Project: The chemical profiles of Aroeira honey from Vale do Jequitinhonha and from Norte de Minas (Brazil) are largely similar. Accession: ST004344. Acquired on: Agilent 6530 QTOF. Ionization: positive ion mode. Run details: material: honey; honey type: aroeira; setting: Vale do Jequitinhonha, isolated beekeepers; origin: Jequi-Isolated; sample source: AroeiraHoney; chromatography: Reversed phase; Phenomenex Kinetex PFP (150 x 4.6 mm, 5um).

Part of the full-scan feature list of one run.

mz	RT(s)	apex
123.047	561	1.1e3
120.907	561	9.6e2
429.240	561	1.4e3
111.045	561	1.2e3
365.107	561	1.1e3
463.170	561	1.1e3
158.155	561	1.0e3
477.822	561	8.8e2
330.172	561	8.5e2
286.201	562	2.6e3
392.288	562	9.3e2
107.050	562	3.1e3
191.002	562	2.8e3
147.983	562	1.9e3
313.179	562	1.5e3
379.100	562	1.5e3
316.975	562	1.4e3
105.044	562	9.6e2
371.313	562	8.4e2
249.024	563	2.2e3
399.044	563	1.5e3
153.029	563	1.3e3
177.994	563	1.3e3
201.125	563	1.2e3
351.132	563	1.2e3
301.000	563	1.2e3
421.020	563	1.2e3
441.299	563	1.2e3
175.008	563	1.1e3
394.301	563	1.0e3
223.095	563	8.5e2
251.015	563	2.1e3
399.127	563	1.5e3
373.184	564	2.8e3
409.184	564	1.7e3
388.255	564	1.4e3
341.266	564	1.2e3
359.133	564	1.1e3
388.133	564	8.8e2
371.228	564	2.2e3
